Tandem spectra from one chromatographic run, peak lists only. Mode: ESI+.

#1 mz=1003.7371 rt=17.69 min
strong (>30%): 95.0847 107.0431 115.0747 121.0999 143.0699 177.0544 216.7531 488.3363 548.2233 872.1025 972.7487 985.7294

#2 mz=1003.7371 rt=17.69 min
strong (>30%): 985.8481
medium (5-30%): 725.2911 927.7653 935.7239 945.7593 950.7601 967.8979 968.7770 971.6448 984.8816 986.8937
weak (<5%): 565.6127

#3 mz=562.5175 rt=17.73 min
strong (>30%): 245.1840 263.1784 280.1962
medium (5-30%): 298.2078 543.5699 544.4982 546.2582

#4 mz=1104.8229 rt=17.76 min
strong (>30%): 627.4478 1086.8743
medium (5-30%): 609.3807 641.5004 1046.8489 1068.9625 1072.8173
weak (<5%): 1018.7482 1060.8962 1087.7367

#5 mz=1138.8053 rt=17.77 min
strong (>30%): 643.4339 661.4322 675.4355
medium (5-30%): 625.3511 657.4360 1080.8988 1120.8612
weak (<5%): 592.4420

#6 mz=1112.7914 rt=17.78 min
strong (>30%): 1112.7825
medium (5-30%): 94.8921 201.1236 373.3757 452.3965 493.2321 521.4257 606.5198 634.5166 643.3787 692.6238 822.8911 968.2661 969.6898

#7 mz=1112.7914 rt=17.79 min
strong (>30%): 643.4317 661.4335
medium (5-30%): 592.5076 629.3695 647.4691 657.5439 675.4930 1094.8314
weak (<5%): 625.4506 947.8749

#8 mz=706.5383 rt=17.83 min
strong (>30%): 184.0341 688.9164 689.6089
medium (5-30%): 565.5551 687.8085
weak (<5%): 429.3152

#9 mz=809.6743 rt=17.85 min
strong (>30%): 696.6262 791.7123
medium (5-30%): 707.6210 728.6271 773.7218
weak (<5%): 471.4834 751.8168

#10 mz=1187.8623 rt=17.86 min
strong (>30%): 1169.9435
medium (5-30%): 833.9478 880.9846 942.5740 986.7798 987.5847 1025.8916 1059.9149 1119.7280 1134.1945 1151.9879 1152.8065 1156.0807 1170.8759

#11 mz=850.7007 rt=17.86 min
strong (>30%): 832.6984
medium (5-30%): 696.6967 814.7811 818.8342 822.8786 833.7161
weak (<5%): 790.7048 796.6909

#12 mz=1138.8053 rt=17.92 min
strong (>30%): 1138.8073
medium (5-30%): 309.7109 318.0837 371.8169 450.4319 547.4470 609.8293 632.5382 643.3778 726.4722 747.4371 790.0758 1041.7970 1051.5599

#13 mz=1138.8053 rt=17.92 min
strong (>30%): 643.4570 661.4425
medium (5-30%): 625.4747 675.5410 1080.8296 1120.9822
weak (<5%): 592.4109

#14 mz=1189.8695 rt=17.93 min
strong (>30%): 1171.8328 1189.8545
medium (5-30%): 1153.9819
weak (<5%): 637.4323 692.9233 707.1586 760.1305 909.0394 911.5297 1113.8619 1122.0021 1125.9678 1127.7697 1135.8503

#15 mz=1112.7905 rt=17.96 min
strong (>30%): 643.4443 661.4929 1094.8599
medium (5-30%): 629.4953 647.4655
weak (<5%): 592.5566 625.4644 675.5020

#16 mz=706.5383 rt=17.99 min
strong (>30%): 184.0133 689.5509
medium (5-30%): 687.8103 688.8016

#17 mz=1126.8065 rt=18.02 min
strong (>30%): 661.3781
medium (5-30%): 643.5345 675.5281 1108.8771

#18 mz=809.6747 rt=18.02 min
strong (>30%): 184.0730
medium (5-30%): 185.0767 186.0773

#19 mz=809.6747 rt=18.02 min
strong (>30%): 696.6171 791.7358
medium (5-30%): 184.0173 184.9837 707.7040 728.6730 749.6069 751.7037 763.8585 773.6602 777.6166 790.8015 792.6528

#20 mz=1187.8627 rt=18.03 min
strong (>30%): 1129.9020 1169.9742
medium (5-30%): 643.9673 644.7352 661.4662 662.5439 663.4592 664.6865 1127.9573 1128.7393 1144.0645 1151.6333 1155.7435 1170.9796

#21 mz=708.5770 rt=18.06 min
strong (>30%): 454.4040 472.4249
medium (5-30%): 184.0275 567.5792 689.6697 690.6743

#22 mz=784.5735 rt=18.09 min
strong (>30%): 184.0324
medium (5-30%): 185.0005 186.0440 594.6771 766.8151

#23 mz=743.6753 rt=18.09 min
strong (>30%): 184.0333 667.6962 685.6500 725.6979
medium (5-30%): 686.6661 707.7040 724.9216 726.6965
weak (<5%): 631.7444 668.7539

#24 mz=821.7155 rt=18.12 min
strong (>30%): 184.0727 803.7652
medium (5-30%): 95.0852 109.0999 165.0882 185.0780 188.1057 227.2814 439.3607 543.2151 604.5491 706.6393 803.5803 819.0513

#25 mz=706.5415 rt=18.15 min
strong (>30%): 183.9962 689.5389
medium (5-30%): 429.3041 687.6829 688.8614
weak (<5%): 690.1579

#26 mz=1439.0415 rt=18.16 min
strong (>30%): 1263.0610 1264.0732

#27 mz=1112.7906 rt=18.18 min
strong (>30%): 643.3896 661.4111
medium (5-30%): 625.4216 1094.8268

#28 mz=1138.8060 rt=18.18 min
strong (>30%): 643.4720 661.4131
medium (5-30%): 625.4135 675.4203 1120.8995
weak (<5%): 592.4083

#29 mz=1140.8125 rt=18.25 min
strong (>30%): 644.4680 661.4254 662.4523 663.4108 1122.8809
medium (5-30%): 593.4540 626.4623 643.4564 645.5397 676.5560
weak (<5%): 594.5346 957.9000 975.9098

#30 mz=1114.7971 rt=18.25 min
strong (>30%): 644.4854 661.3841 662.4332 663.5201 1096.7769
medium (5-30%): 643.5333 645.4083
weak (<5%): 593.4630 626.3864 931.8030

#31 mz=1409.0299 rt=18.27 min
strong (>30%): 1233.0985 1234.0874

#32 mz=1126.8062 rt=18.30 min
strong (>30%): 643.4269 661.4258
medium (5-30%): 592.3393 657.4902 675.3786 1108.8300
weak (<5%): 625.3815

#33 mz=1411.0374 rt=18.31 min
strong (>30%): 1234.2145 1235.1433
medium (5-30%): 1233.4525 1236.1176

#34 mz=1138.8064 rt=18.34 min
strong (>30%): 643.4294 661.4036
medium (5-30%): 592.3854 625.4684 647.5044 675.5490 1120.8319

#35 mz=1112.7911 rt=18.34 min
strong (>30%): 643.4222 661.4218
medium (5-30%): 592.4115 625.3668 1094.7867

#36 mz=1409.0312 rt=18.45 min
strong (>30%): 1233.0802 1234.0947

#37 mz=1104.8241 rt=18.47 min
strong (>30%): 609.3982 627.4099
medium (5-30%): 558.3768 591.4697 1086.8413
weak (<5%): 973.7615

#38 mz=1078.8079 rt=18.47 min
strong (>30%): 201.1230 296.1965 424.4144 521.4316 591.3851 606.5198 609.3955 634.5148
medium (5-30%): 173.1280 314.2060 397.2430 496.3125 539.4415 627.4064

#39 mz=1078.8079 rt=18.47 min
strong (>30%): 609.4578 627.4782
medium (5-30%): 947.8579 1060.9766

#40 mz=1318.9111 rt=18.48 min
strong (>30%): 1051.8774 1283.8829 1300.8855
medium (5-30%): 290.3356 745.7181 749.7170 793.5142 795.7869 947.8512 1053.8596 1063.8374 1069.8672 1119.7952 1125.9651

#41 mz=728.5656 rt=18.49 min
strong (>30%): 184.0730
medium (5-30%): 302.2835 303.2877 362.3058 363.3081 551.5013 569.5116 587.5212

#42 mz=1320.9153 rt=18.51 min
strong (>30%): 1302.9757
medium (5-30%): 383.3307 404.1941 650.7422 675.6353 857.6115 871.9974 955.6968 1036.0009 1053.9442 1215.7744 1251.8706 1289.0483 1302.3051

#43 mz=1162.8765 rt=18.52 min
strong (>30%): 547.4441 591.3851 609.3954
medium (5-30%): 201.1233 397.2372 450.4314 478.2957 478.4279 496.3101 581.3932 627.4056 660.5319 678.5822 1015.7150

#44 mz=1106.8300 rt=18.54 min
strong (>30%): 610.4757 627.4444 628.4526 629.4346 1088.8735
medium (5-30%): 559.4091 609.4346 611.4448 957.8961
weak (<5%): 591.4293 592.4547 975.8588 993.8678

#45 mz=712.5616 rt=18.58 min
strong (>30%): 531.5637 532.5439 549.5499
medium (5-30%): 259.2045 260.2253 276.2452 277.2483 530.5952 533.5770 534.5650 548.5498 550.5544 693.6530 694.6307

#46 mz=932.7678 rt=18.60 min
strong (>30%): 914.7183 915.5994 932.7618
medium (5-30%): 636.0255 654.4389 872.9112 874.7756 878.9260 879.8829 896.8750 897.8762 900.6680 913.8006 916.6465

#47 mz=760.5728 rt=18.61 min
strong (>30%): 184.0148
medium (5-30%): 184.9983 186.0908 684.7250 702.6366 742.6811
weak (<5%): 666.7477 741.7457

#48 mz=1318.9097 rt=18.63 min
strong (>30%): 1300.3204 1301.0936
medium (5-30%): 463.4362 637.6818 697.6229 703.5967 813.9554 845.6229 906.5309 1034.1393 1259.0197 1283.2122 1288.2170 1302.0568

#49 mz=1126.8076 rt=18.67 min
strong (>30%): 643.4219 661.3851
medium (5-30%): 625.3577 1108.8799
weak (<5%): 592.3425

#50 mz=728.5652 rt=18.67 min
strong (>30%): 184.0729
medium (5-30%): 104.1064 168.0775
weak (<5%): 95.0852 109.1009 569.5079 587.5156

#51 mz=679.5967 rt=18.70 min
strong (>30%): 338.2685 679.5963
medium (5-30%): 116.0703 152.0565 397.3418
weak (<5%): 153.0604 184.0731 356.2787 366.2999

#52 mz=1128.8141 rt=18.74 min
strong (>30%): 644.4666 645.4243 661.4319 662.4471 663.4536 1110.8494
medium (5-30%): 626.5616 627.5336 643.4828 658.4822 659.4320 675.5280 676.4554 677.4926

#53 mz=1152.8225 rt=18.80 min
strong (>30%): 657.4072 661.4097 675.4305
medium (5-30%): 639.4391 643.4088 1134.8715
weak (<5%): 606.4625 969.7949

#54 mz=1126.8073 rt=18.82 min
strong (>30%): 1126.8037
medium (5-30%): 215.1365 228.8721 253.0402 321.0257 438.4283 579.2470 620.5354 625.3668 643.3848 656.2255 1005.2986 1122.5884
weak (<5%): 479.3297

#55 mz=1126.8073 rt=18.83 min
strong (>30%): 643.4374 661.4130 675.4466 1108.8906
medium (5-30%): 625.3918 657.3832

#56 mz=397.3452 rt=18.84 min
strong (>30%): 261.2304 379.3388
medium (5-30%): 135.0472 149.1591 161.1370 163.1178 175.1680 177.0996 191.1424 257.2060 271.1515 275.2151 315.3932 339.2875

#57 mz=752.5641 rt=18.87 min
strong (>30%): 184.0729
medium (5-30%): 104.1065

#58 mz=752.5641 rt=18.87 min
strong (>30%): 183.9947 611.4953 734.6644
medium (5-30%): 466.2505 572.5061 638.6072 639.5629 692.6521 694.6563 716.6647 720.7025 733.7161 735.7191
weak (<5%): 590.5239

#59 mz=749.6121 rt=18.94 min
strong (>30%): 636.4813
medium (5-30%): 245.1039 358.2059 505.4347 618.5110 731.6412
weak (<5%): 730.7634

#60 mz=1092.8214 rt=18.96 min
strong (>30%): 243.9893 258.8829 310.2148 427.2945 438.4309 535.4529 589.3358 602.5334 609.3920 620.5358 685.3002 720.0148 974.9081 1070.1094

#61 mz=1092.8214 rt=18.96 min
strong (>30%): 609.3925 627.4208
medium (5-30%): 558.3544 591.3996 641.5159 961.8585 1074.8474

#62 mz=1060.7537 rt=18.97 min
strong (>30%): 1060.7679
weak (<5%): 1042.8668

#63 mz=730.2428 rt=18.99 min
strong (>30%): 681.1421
medium (5-30%): 237.0275 575.5388

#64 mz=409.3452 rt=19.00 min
strong (>30%): 189.0563 269.1357 271.1228 273.2037 325.1966 351.2419 391.3004
medium (5-30%): 133.0198 173.0834 175.0754 203.0801 217.0981 253.0869 311.1843

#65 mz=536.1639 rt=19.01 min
strong (>30%): 281.0506 299.0613 415.0361
medium (5-30%): 147.0655 149.0447 221.0843 223.0634 326.9655 341.0175 344.9760 359.0279

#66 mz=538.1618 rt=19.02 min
strong (>30%): 147.0654 149.0447 281.0506 282.0510 283.0479 299.0611 301.0584 417.0344
medium (5-30%): 151.0413 221.0841 300.0616 328.9626 343.0150 416.0361

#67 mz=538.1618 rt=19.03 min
strong (>30%): 505.1689 521.1285
medium (5-30%): 281.0485 282.0568 283.0346 504.4104 520.1352

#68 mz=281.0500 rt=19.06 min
strong (>30%): 263.2477 264.1433
medium (5-30%): 135.1269 151.1815 165.1368 225.1123 235.1443 244.2555 246.2963 262.2907 265.0568 266.9697
weak (<5%): 145.1825 170.8208

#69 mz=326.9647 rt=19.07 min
strong (>30%): 118.9706 203.2137 217.2410 231.1998 241.1781 265.1889 271.2414 285.1153 291.2437 294.3073 308.0807 309.3346
medium (5-30%): 85.1019 187.2029

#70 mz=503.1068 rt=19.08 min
strong (>30%): 147.0653 149.0445 281.0503 299.0609 326.9651 415.0356
medium (5-30%): 221.0838 341.0171 344.9755 359.0275
weak (<5%): 239.0943

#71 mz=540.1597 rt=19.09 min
strong (>30%): 149.0446 281.0504 283.0475 284.0484 285.0446 301.0582 419.0311
medium (5-30%): 147.0652 149.0618 151.0410 282.0505 303.0552 417.0344 418.0335

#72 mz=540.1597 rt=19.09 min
strong (>30%): 507.1194 523.0739
medium (5-30%): 283.0125 284.9917
weak (<5%): 284.0106

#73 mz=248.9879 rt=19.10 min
strong (>30%): 231.2299 238.9852
medium (5-30%): 132.1684 173.1297 175.0952 204.9034 208.0762 236.9362
weak (<5%): 193.1485

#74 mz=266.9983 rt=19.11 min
strong (>30%): 113.1142 174.9679 250.9777

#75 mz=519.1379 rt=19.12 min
strong (>30%): 280.9838 503.1008
medium (5-30%): 298.9240 502.4590
weak (<5%): 168.0987 500.5396

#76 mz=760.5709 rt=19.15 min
strong (>30%): 184.0730
medium (5-30%): 185.0765 186.0772
weak (<5%): 498.3779

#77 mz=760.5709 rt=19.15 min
strong (>30%): 184.0051
medium (5-30%): 185.0168 186.1140 478.3633 480.3864 482.5016 496.4399 498.3850 500.4394 702.7678 742.6328

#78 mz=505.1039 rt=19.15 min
strong (>30%): 147.0653 149.0445 281.0501 282.0504 283.0474 301.0580 328.9623 417.0337
medium (5-30%): 149.0619 151.0410 221.0838 299.0604 343.0151 346.9724

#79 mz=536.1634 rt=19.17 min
strong (>30%): 281.0507 299.0613 415.0361
medium (5-30%): 147.0655 149.0447 221.0842 223.0634 326.9654 341.0175 344.9760 359.0280

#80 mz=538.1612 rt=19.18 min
strong (>30%): 147.0653 149.0445 281.0504 282.0506 283.0476 299.0610 301.0583 417.0341
medium (5-30%): 151.0412 221.0839 300.0617 328.9626 343.0145 346.9732

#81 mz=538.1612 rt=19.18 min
strong (>30%): 505.1402 521.1167
medium (5-30%): 281.0165 283.0028
weak (<5%): 282.0378

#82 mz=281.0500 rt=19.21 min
strong (>30%): 263.1308 265.0739
medium (5-30%): 95.0163 125.0923 142.1482 170.1863 181.2330 203.1237 205.0598 223.1246 239.2554 245.2403 262.0367 264.2140

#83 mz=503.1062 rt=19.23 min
strong (>30%): 147.0654 149.0446 281.0505 299.0612 326.9653 415.0361
medium (5-30%): 221.0841 341.0172 344.9759 359.0275
weak (<5%): 167.0549 239.0946

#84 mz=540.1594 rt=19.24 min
strong (>30%): 149.0446 283.0476 284.0479 285.0450 301.0582 419.0319
medium (5-30%): 147.0653 149.0621 151.0412 281.0505 282.0505 303.0559 417.0335 418.0344

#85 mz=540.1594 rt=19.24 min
strong (>30%): 507.0975 523.0773
medium (5-30%): 282.9669 284.9886
weak (<5%): 283.9654

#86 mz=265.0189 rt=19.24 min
strong (>30%): 265.0191
weak (<5%): 248.9878

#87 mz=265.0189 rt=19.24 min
strong (>30%): 163.1670 219.2680 247.2434
medium (5-30%): 71.0171 97.0725 109.0609 123.1060 151.1813 167.0298 206.1679 209.2249 229.2315 238.9945 248.9719

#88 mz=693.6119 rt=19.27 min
strong (>30%): 352.2842 693.6133
medium (5-30%): 116.0703 184.0731 411.3572
weak (<5%): 185.0767 237.2211 353.2874 366.2999 370.2947 380.3155

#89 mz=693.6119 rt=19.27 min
strong (>30%): 352.2901
medium (5-30%): 184.0308 353.2943 366.3311 370.3266 380.3531 411.3933 634.4838 675.6668
weak (<5%): 538.5524

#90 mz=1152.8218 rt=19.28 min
strong (>30%): 643.4127 661.4129 1134.8611
medium (5-30%): 625.4880 657.4662 675.4080

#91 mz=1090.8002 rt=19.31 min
strong (>30%): 1090.2219 1090.9614

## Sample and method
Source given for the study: soil microbial community
MS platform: LTQ Orbitrap Velos Pro
Preparation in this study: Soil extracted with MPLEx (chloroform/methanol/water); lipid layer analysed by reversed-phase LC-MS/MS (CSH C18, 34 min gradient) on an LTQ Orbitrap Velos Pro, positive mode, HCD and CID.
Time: 30 min after wet-up
Method: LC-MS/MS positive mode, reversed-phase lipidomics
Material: arid grassland soil
Treatment: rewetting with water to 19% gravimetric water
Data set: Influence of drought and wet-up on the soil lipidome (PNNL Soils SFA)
